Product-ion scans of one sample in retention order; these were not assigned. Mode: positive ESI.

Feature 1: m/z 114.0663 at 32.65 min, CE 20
strong (>30%): 70.065 114.067

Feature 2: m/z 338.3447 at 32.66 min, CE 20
strong (>30%): 90.055

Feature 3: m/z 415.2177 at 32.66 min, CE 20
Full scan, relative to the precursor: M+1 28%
strong (>30%): 119.086

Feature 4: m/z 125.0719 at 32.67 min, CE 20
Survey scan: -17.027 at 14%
strong (>30%): 125.071

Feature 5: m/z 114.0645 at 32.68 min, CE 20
strong (>30%): 70.066 114.066

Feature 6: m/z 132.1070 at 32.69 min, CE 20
strong (>30%): 86.097

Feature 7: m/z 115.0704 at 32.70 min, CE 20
strong (>30%): 70.065 72.081

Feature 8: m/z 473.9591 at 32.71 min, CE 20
strong (>30%): 464.959 473.955

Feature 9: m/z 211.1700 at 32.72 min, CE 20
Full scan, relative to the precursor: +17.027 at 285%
strong (>30%): 168.076

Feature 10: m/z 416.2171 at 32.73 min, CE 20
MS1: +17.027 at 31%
strong (>30%): 119.086

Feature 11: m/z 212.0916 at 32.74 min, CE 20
strong (>30%): 212.094

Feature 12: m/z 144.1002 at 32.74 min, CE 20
strong (>30%): 98.097

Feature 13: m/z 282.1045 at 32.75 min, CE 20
strong (>30%): 73.030 282.103

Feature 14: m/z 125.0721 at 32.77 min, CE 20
strong (>30%): 125.070

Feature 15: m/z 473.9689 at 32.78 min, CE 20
strong (>30%): 464.957

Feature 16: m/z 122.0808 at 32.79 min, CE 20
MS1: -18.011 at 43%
strong (>30%): 122.097

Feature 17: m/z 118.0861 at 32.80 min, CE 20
strong (>30%): 72.081

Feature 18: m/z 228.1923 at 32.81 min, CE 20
strong (>30%): 95.085 109.101 175.148

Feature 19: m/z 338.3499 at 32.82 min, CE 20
strong (>30%): 90.056

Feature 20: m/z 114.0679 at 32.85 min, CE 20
strong (>30%): 70.065 114.066

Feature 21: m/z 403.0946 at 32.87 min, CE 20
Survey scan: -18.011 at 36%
strong (>30%): 385.082 403.095

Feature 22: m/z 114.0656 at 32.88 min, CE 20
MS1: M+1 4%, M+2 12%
strong (>30%): 70.066 114.066

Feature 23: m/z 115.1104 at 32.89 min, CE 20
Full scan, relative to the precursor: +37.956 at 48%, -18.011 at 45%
strong (>30%): 70.065 72.081

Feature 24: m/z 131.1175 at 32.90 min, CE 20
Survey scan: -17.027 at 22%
strong (>30%): 86.096

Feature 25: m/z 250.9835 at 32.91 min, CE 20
strong (>30%): 196.965 223.976 241.987

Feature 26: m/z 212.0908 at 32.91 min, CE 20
strong (>30%): 89.060

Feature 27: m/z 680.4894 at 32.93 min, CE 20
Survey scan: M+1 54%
strong (>30%): 663.455 664.456
medium (5-30%): 607.392 665.464

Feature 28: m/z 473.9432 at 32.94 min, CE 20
strong (>30%): 464.956

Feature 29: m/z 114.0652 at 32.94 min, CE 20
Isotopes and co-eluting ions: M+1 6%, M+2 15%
strong (>30%): 70.065 114.066

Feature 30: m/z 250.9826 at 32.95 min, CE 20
strong (>30%): 196.965 223.976 241.986

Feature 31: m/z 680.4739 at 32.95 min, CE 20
strong (>30%): 663.453 664.457
medium (5-30%): 607.390 665.466

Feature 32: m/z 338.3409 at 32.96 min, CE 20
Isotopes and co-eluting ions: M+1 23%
strong (>30%): 90.055 338.344

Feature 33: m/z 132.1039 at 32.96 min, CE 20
strong (>30%): 86.097 89.071

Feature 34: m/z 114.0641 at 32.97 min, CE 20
strong (>30%): 70.065 114.067

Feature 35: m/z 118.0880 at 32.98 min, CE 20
strong (>30%): 72.081

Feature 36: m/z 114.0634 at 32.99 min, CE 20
strong (>30%): 70.065 114.066

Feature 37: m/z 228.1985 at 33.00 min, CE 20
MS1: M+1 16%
strong (>30%): 67.054 69.070 81.069 95.086 109.102 175.147

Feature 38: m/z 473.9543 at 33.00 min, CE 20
strong (>30%): 464.955 473.960

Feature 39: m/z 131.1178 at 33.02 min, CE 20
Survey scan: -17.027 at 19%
strong (>30%): 86.096

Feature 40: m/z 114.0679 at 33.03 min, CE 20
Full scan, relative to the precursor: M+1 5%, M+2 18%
strong (>30%): 70.065 114.066

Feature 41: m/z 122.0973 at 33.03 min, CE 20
strong (>30%): 122.095

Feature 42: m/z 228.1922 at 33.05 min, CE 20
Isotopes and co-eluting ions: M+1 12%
strong (>30%): 81.070 83.085 95.086 109.102

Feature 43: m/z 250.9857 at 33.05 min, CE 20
strong (>30%): 196.964 223.976 241.986 250.987

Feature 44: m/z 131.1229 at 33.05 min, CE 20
strong (>30%): 86.096

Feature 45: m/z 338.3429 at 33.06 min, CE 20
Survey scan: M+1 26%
strong (>30%): 90.055 338.340

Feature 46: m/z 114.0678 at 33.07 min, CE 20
strong (>30%): 70.065 114.066

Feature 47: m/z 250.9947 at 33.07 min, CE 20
strong (>30%): 196.966 223.976 241.986

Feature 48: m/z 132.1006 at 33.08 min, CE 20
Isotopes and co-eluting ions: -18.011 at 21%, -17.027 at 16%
strong (>30%): 86.096

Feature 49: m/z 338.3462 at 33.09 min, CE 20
strong (>30%): 90.055

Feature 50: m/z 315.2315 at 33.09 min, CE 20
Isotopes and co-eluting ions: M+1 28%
strong (>30%): 91.054 315.232

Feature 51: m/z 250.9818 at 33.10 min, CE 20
strong (>30%): 196.965 223.977 241.989

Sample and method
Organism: Homo sapiens
Mass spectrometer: Bruker Impact II QqTOF
Study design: Serum metabolomics of adults with NAFLD-related cirrhosis, grouped as compensated or decompensated at baseline. The study asks whether serum metabolic signatures support gut microbial signatures of hepatic decompensation.
Preparation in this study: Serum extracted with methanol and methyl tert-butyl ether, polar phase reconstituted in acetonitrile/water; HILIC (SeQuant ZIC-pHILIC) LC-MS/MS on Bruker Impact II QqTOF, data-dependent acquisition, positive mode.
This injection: material: serum; method: HILIC; SeQuant ZIC-pHILIC Column; Bruker Impact II QqTOF; clinical group: decompensated NAFLD-related cirrhosis
Dataset: Cirrhosis-related metabolomics study
Accession: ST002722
